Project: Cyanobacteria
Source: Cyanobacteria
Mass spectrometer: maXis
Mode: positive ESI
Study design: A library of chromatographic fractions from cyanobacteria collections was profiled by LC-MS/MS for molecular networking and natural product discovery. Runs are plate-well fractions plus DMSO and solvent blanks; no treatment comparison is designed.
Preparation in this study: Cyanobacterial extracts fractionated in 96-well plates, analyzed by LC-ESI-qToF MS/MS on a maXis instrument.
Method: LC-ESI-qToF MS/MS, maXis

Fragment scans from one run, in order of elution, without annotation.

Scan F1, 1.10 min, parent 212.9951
strong (>30%): 137.002 146.006 176.008
medium (5-30%): 97.992 116.006 134.979 135.053 136.915 144.189 145.044 147.006 174.008 177.004 179.910

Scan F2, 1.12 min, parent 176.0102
strong (>30%): 97.994 101.002 106.998 116.004 137.000 146.006
medium (5-30%): 117.002 125.009 129.988 137.999 140.007 147.004 156.959 158.953

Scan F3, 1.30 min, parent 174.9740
strong (>30%): 97.995 106.999 116.005 137.001 146.007
medium (5-30%): 117.002 125.008 126.009 138.001 138.998 147.007 148.005 156.963 174.970

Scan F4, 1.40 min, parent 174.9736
strong (>30%): 106.999 116.004 137.000 146.006
medium (5-30%): 90.985 97.993 107.999 117.001 133.028 134.980 137.997 156.973 158.116 174.971

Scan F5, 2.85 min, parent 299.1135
strong (>30%): 299.110
medium (5-30%): 213.950 219.100 220.100 280.117 297.119
weak (<5%): 134.978 163.042 179.963 200.963 236.987 237.047 262.155 273.105

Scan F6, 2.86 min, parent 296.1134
strong (>30%): 280.112 296.110
medium (5-30%): 146.065 150.053 165.117 169.115 192.030 206.969 217.100 219.103 229.013 229.055 237.051 271.092

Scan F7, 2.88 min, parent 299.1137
strong (>30%): 101.003 123.124 140.153 179.147 201.163 219.063 219.099 221.047 225.084 228.107 242.101 276.073 280.116 297.113

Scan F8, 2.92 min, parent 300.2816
strong (>30%): 100.999 160.077 162.971 192.074 193.043 201.120 211.066 219.093 220.101 221.116 235.173 263.731 264.232 273.878

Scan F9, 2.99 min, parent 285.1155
strong (>30%): 205.131 285.113
medium (5-30%): 103.082 119.083 147.127 175.113 178.125 180.982 189.073 193.123 222.999 229.077 231.041 267.073

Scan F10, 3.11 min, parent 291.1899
strong (>30%): 291.186
medium (5-30%): 154.949 160.133 169.104 180.984 189.120 199.105 201.095 221.118 253.141 258.161 271.177 276.198 289.144

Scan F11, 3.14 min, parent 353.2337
strong (>30%): 351.211 353.229
medium (5-30%): 101.019 135.151 140.141 144.094 195.084 200.041 264.134 285.147 294.912 295.234 309.113 320.181

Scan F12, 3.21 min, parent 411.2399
strong (>30%): 411.235
medium (5-30%): 180.985 223.131 224.139 241.076 245.049 247.169 264.095 279.155 307.181 325.086 357.662 365.191 409.219

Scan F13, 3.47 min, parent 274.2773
strong (>30%): 274.274
medium (5-30%): 159.081 163.110 164.974 176.115 183.144 198.145 199.107 213.161 214.985 215.055 233.181 235.947 272.253

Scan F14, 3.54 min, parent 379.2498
strong (>30%): 379.245
medium (5-30%): 109.067 121.068 175.150 199.048 213.072 215.107 229.080 255.097 275.101 308.044 377.177 377.193 377.230

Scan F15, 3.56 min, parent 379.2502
strong (>30%): 377.229
medium (5-30%): 110.975 139.109 144.130 203.101 221.111 271.088 272.119 281.072 335.121 349.235 351.113 356.064 359.173

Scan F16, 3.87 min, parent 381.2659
strong (>30%): 105.068 114.057 163.108 187.013 213.944 301.025 305.172 316.187 378.228 379.183 379.240

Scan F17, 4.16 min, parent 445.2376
strong (>30%): 212.126
medium (5-30%): 99.043 121.065 183.044 184.132 213.130 235.158 243.139 255.243 257.136 347.195 365.130 400.025 403.168

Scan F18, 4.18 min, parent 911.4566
strong (>30%): 467.218
medium (5-30%): 147.076 205.129 212.129 229.242 234.110 252.125 462.277 466.966 468.213 591.186 909.505
weak (<5%): 279.160 335.146

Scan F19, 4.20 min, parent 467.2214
strong (>30%): 467.215
medium (5-30%): 212.126 234.109
weak (<5%): 99.042 184.063 184.135 204.064 256.097 257.094 296.110 327.185 395.188 460.507 465.709

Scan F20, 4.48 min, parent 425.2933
strong (>30%): 211.093 237.180 271.017 339.201 423.218
medium (5-30%): 142.023 193.086 198.106 258.046 275.138 287.033 313.158 349.034 395.203

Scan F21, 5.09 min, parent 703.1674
strong (>30%): 359.085 563.143 565.142 607.143 609.139 665.183 667.187 701.157
medium (5-30%): 249.113 439.195 539.499 666.200 668.168 689.945

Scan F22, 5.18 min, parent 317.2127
strong (>30%): 317.209
medium (5-30%): 299.196
weak (<5%): 91.055 119.087 171.117 175.129 225.090 253.162 277.158 297.135 299.238 300.203 315.185 315.224

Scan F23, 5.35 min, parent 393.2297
strong (>30%): 235.131
medium (5-30%): 205.084 236.134 289.176 347.179 349.166
weak (<5%): 165.083 195.097 223.127 232.229 329.167 348.188 359.216 391.204

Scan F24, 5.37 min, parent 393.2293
strong (>30%): 235.129
medium (5-30%): 236.131 289.176 290.179 347.181 393.224
weak (<5%): 194.130 205.076 237.135 249.151 309.131 345.170 349.163 359.216

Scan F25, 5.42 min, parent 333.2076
strong (>30%): 207.098 246.159 287.162
medium (5-30%): 133.064 133.102 205.116 206.126 208.100 209.112 247.163 278.145 288.166 315.193 331.184

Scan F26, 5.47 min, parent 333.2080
strong (>30%): 207.099 287.161 333.205
medium (5-30%): 133.063 173.091 195.098 206.128 208.104 235.126 246.158 247.129 288.165 316.199 331.160

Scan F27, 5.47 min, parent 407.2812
strong (>30%): 407.276
medium (5-30%): 145.061 199.167 211.064 216.915 223.137 235.129 237.181 242.028 251.105 259.161 275.158 305.152 333.202

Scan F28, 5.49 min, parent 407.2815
strong (>30%): 407.276
medium (5-30%): 147.011 160.075 207.102 251.104 251.136 253.210 287.164 305.149 313.160 315.191 333.203 343.834 363.152

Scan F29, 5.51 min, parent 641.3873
strong (>30%): 207.098 333.203 334.203
medium (5-30%): 133.065 205.117 206.126 241.072 247.130 287.160 315.193 316.195
weak (<5%): 121.965 123.131 243.093

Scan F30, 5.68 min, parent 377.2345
strong (>30%): 377.229
medium (5-30%): 193.118 235.130 236.140 290.184 331.187 332.191 359.218 360.224 375.214
weak (<5%): 223.128 247.167 263.160 291.184

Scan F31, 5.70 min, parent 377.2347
strong (>30%): 290.185 331.187 359.217 360.228 375.212
medium (5-30%): 187.071 193.119 235.129 247.165 262.150 263.161 275.162 289.176 291.190

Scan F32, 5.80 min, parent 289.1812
strong (>30%): 91.057 129.071 131.084 159.079 161.127 188.896 203.107 205.097 230.878 245.931 261.035 273.179 279.233 287.309

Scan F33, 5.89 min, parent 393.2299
strong (>30%): 235.130 249.146 275.161 347.181 359.219
medium (5-30%): 205.082 223.128 233.149 234.158 236.137 250.150 289.174 307.150 360.221

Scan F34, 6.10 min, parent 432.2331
strong (>30%): 432.229
medium (5-30%): 134.999 300.121 315.215 337.037 338.265 339.192 350.859 361.232 365.169 383.205 385.163 387.150 429.270

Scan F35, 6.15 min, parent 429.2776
strong (>30%): 429.271
medium (5-30%): 111.042 272.125 290.171
weak (<5%): 178.096 188.030 204.116 235.131 273.129 275.891 294.144 317.080 389.197 427.253

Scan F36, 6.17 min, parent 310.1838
strong (>30%): 308.173 310.182
medium (5-30%): 121.102 161.992 173.031 175.095 193.157 201.155 205.126 214.079 220.184 263.201 308.059 308.223

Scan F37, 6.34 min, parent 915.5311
strong (>30%): 915.524
medium (5-30%): 155.102 233.151 241.092 323.863 339.195 343.169 380.125 419.169 467.805 520.857 653.300 784.343 884.276

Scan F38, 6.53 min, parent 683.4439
strong (>30%): 135.056 163.143 199.099 205.080 340.193 344.081 361.240 363.235 370.984 419.234 591.776 597.323 607.823 658.347

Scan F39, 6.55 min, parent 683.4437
strong (>30%): 683.436
weak (<5%): 106.953 150.058 158.994 167.074 245.139 342.797 362.940 371.167 375.205 401.245 422.264 462.230 680.463

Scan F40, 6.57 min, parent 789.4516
strong (>30%): 662.341 663.346 789.440
medium (5-30%): 220.096 274.142 329.204 554.243 565.286 664.337
weak (<5%): 163.085 223.037 361.235 430.219 660.074

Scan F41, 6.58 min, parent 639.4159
strong (>30%): 150.993 155.070 157.104 197.012 228.122 251.161 287.147 301.137 333.201 359.212 361.232 370.225 383.239 547.219

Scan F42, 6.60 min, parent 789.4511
strong (>30%): 789.440
medium (5-30%): 662.341 663.341 664.346
weak (<5%): 164.933 322.139 347.204 351.179 429.200 465.243 541.312 565.285 598.352 662.039

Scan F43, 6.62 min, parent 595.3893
strong (>30%): 595.381
weak (<5%): 91.056 169.103 197.082 226.951 243.119 271.147 342.135 408.228 509.273 511.299 540.226 556.336 592.833

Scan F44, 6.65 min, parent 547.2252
strong (>30%): 547.217
medium (5-30%): 134.078 148.939 193.110 205.119 206.126 226.942 237.101 359.189 360.196 377.244 465.243 530.394 545.287

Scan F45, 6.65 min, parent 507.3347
strong (>30%): 507.327
medium (5-30%): 136.974 142.061 158.964 212.120 225.873 229.019 237.150 274.092 325.736 338.295 363.983 387.299 504.267

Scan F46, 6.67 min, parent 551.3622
strong (>30%): 551.355
medium (5-30%): 549.221
weak (<5%): 142.054 181.118 205.120 263.146 307.084 359.176 425.220 436.887 443.192 465.249 546.539 548.208

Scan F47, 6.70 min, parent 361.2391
strong (>30%): 148.082 151.036 158.962 191.068 213.153 217.075 226.945 234.094 247.243 262.210 275.151 338.873 342.214 359.220

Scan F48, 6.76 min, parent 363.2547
strong (>30%): 361.232
medium (5-30%): 133.104 153.045 158.966 172.087 173.131 182.087 211.147 226.950 241.160 299.202 321.243 335.321 361.171

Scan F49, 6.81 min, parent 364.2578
strong (>30%): 195.097 362.234
medium (5-30%): 183.106 220.063 221.151 241.077 247.091 286.272 304.241 320.955 337.168 359.245 361.235 362.709

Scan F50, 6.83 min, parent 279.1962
strong (>30%): 123.118 135.112 149.024 149.099 161.135 163.116 215.176 233.187 235.024 241.166 244.809 254.167 263.238 277.179

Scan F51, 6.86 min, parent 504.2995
strong (>30%): 504.292
medium (5-30%): 101.061 142.054 189.131 202.084 261.099 351.892 382.944 397.168 415.174 433.194 444.279 445.274 480.155

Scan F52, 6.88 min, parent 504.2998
strong (>30%): 166.044 186.999 259.109 279.044 289.171 393.303 397.165 420.818 433.185 444.274 456.208 457.220 463.288 474.213

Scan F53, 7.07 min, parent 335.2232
strong (>30%): 291.196
medium (5-30%): 121.101 123.080 133.103 206.124 208.130 223.135 234.159 251.079 251.158 273.182 292.195 313.679 319.225

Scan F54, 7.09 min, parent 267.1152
strong (>30%): 267.112
medium (5-30%): 114.032 135.117 136.122 139.005 149.094 155.083 171.114 204.175 219.063 223.174 228.098 251.200 255.087

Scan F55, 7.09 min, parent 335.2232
strong (>30%): 206.127 234.158
medium (5-30%): 205.120 207.127 235.129 235.162 247.129 247.170 275.165 276.163 291.194 292.188 318.217 319.220

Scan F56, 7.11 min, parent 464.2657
strong (>30%): 462.236
medium (5-30%): 177.093
weak (<5%): 134.089 149.097 213.064 222.111 223.031 255.113 259.023 262.916 284.157 340.222 385.175 395.204

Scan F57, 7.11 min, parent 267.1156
strong (>30%): 91.054 110.036 121.099 123.082 135.054 136.125 155.969 175.116 197.105 224.055 235.941 236.133 255.081 259.061

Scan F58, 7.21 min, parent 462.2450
strong (>30%): 123.091 145.063 147.081 152.064 157.059 165.048 213.071 250.180 307.077 397.224 413.071 417.179 433.183 456.785

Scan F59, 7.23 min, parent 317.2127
strong (>30%): 145.106 151.079 157.062 161.136 173.090 191.118 191.804 201.112 221.154 241.077 256.176 275.200 315.168 315.236

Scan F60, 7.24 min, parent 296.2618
strong (>30%): 142.086 149.093 203.179 231.171 249.182
medium (5-30%): 95.086 97.063 125.093 133.099 145.101 150.097 151.110 161.133 250.192

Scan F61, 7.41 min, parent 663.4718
strong (>30%): 345.239
medium (5-30%): 341.206 343.223 346.239 349.187
weak (<5%): 53.904 128.962 251.035 318.240 337.102 337.171 342.212 345.012 486.789

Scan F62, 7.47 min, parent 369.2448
strong (>30%): 149.147 237.174 291.161 367.224
medium (5-30%): 125.129 164.976 211.812 225.215 245.110 249.269 254.891 301.174 327.145 335.222

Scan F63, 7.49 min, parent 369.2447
strong (>30%): 367.221
medium (5-30%): 143.085 147.115 148.053 177.067 179.990 186.130 257.082 263.154 273.138 324.330 331.252 337.380 367.290

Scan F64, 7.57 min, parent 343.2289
strong (>30%): 106.080 145.107 156.995 157.077 159.112 173.095 196.111 199.937 234.156 259.198 274.188 299.201 303.223 341.097

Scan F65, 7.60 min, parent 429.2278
strong (>30%): 235.127 315.187 361.233 362.236 383.215 384.219
medium (5-30%): 219.128 234.159 263.155 275.169 303.187 314.180 343.222 426.389

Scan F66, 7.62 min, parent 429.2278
strong (>30%): 275.159 361.234 383.215 384.219
medium (5-30%): 136.057 234.158 271.027 273.154 300.176 315.194 343.227 355.182 363.249 382.208

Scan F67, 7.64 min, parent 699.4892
strong (>30%): 275.160 361.234
medium (5-30%): 234.158 235.130 276.164 343.225 362.237
weak (<5%): 263.166 315.193 316.196 359.220 363.240 385.233 697.463

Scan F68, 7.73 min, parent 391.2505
strong (>30%): 391.245
medium (5-30%): 129.078 196.096 225.042 236.911 259.138 262.176 263.177 300.924 311.322 321.172 324.860 373.211 389.224

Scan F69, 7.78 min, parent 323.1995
strong (>30%): 275.199 323.196
medium (5-30%): 117.070 119.088 120.087 143.114 145.099 209.147 239.182 240.191 257.190 276.203 303.230 321.238

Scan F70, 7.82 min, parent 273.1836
strong (>30%): 146.129 212.206 229.213 230.218 231.220 248.230
medium (5-30%): 103.076 145.120 151.147 179.035 200.162 222.185 263.200 267.151

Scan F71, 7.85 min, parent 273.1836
strong (>30%): 229.215 230.215 231.221
medium (5-30%): 129.152 133.102 157.029 159.074 161.141 171.117 177.107 194.192 212.207 233.154 248.227

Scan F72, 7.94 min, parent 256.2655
strong (>30%): 256.262
medium (5-30%): 102.091 176.977
weak (<5%): 71.033 101.061 103.953 107.085 125.098 144.142 191.093 198.140 207.169 226.939 241.049

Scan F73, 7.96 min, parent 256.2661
strong (>30%): 102.088 133.095 142.141 145.101 165.127 179.966 189.158 205.100 212.993 223.948 227.155 231.931 236.944 254.075

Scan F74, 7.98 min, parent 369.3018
strong (>30%): 113.058 118.075 149.096 161.134 169.110 170.992 241.172 285.142 305.179 323.198 325.216 326.225 331.226 367.235

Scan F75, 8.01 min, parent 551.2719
strong (>30%): 551.266
medium (5-30%): 151.113 162.976 226.960 263.117 273.194 275.204 407.226 464.304 527.991 533.256 541.809 549.310 549.358

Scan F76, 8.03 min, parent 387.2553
strong (>30%): 217.119 258.160 299.160 369.241 387.250
medium (5-30%): 181.083 257.151 259.161 261.147 275.159 285.145 300.161 301.174 373.276

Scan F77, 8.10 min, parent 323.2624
strong (>30%): 277.215
medium (5-30%): 107.084 121.096 125.094 133.095 145.098 147.115 161.132 179.143 231.210 259.205 278.219 305.249 323.259

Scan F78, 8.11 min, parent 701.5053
strong (>30%): 235.129 363.250 364.253
medium (5-30%): 234.156 236.135 275.160 291.154 345.238 361.234 362.240
weak (<5%): 249.144 276.161 292.160 701.497

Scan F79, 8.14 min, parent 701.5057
strong (>30%): 235.129 363.249
medium (5-30%): 151.045 167.187 218.124 223.129 226.948 236.134 275.160 345.242 361.233 362.242 364.252 370.243

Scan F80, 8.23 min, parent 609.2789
strong (>30%): 222.907 255.114 323.251 476.224 505.263 515.241 521.257 531.229 548.246 549.257 550.258 559.236 592.259 606.445

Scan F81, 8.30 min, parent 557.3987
strong (>30%): 557.392
medium (5-30%): 220.091 289.263 346.180 347.259 347.285 396.221 493.367 495.359 525.365 527.378
weak (<5%): 190.080 230.926 289.178

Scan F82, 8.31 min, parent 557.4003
strong (>30%): 557.392
medium (5-30%): 220.094 495.349 525.365 526.367 527.379
weak (<5%): 190.082 222.091 277.115 345.239 414.300 493.341 496.357 528.384

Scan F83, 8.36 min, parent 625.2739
strong (>30%): 625.267
medium (5-30%): 451.212 465.231 466.228 477.189 493.263 503.249 521.250 522.253 539.250 547.232 557.391 565.238 566.261

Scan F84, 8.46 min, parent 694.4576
strong (>30%): 149.016 183.179 226.954 288.920 311.280 333.145 341.159 367.278 521.270 580.813 647.291 691.451 691.974 692.467

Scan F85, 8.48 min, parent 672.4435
strong (>30%): 177.115 226.945 308.172 348.220 390.265 392.221 444.818 577.712 610.066 624.480 645.504 665.545 669.960 670.451

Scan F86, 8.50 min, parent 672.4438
strong (>30%): 672.434
medium (5-30%): 669.960
weak (<5%): 287.107 301.179 303.185 339.202 397.736 449.195 460.972 534.264 563.394 608.298 661.442 670.458

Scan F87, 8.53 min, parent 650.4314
strong (>30%): 167.103 194.085 226.948 259.132 285.161 301.184 373.276 468.792 513.268 543.097 555.074 584.753 647.434 648.479

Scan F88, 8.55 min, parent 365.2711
strong (>30%): 222.157 263.161
medium (5-30%): 137.058 149.094 179.103 193.122 223.160 235.127 237.148 251.159 264.166 347.257 348.263 363.244

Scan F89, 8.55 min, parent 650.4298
strong (>30%): 650.421
medium (5-30%): 158.974 178.131 221.136 226.948 261.241 311.165 579.343 584.811 614.698 626.244 647.432 647.945 648.444

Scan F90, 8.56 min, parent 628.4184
strong (>30%): 628.409
medium (5-30%): 221.139 276.149 286.305 347.247 389.205 467.368 512.272 537.226 538.266 560.027 625.293 626.275 626.435

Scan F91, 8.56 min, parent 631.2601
strong (>30%): 628.407 628.911 629.409
medium (5-30%): 177.025 193.057 222.945 226.953 288.916 319.178 410.121 430.907 618.786 626.394 631.265
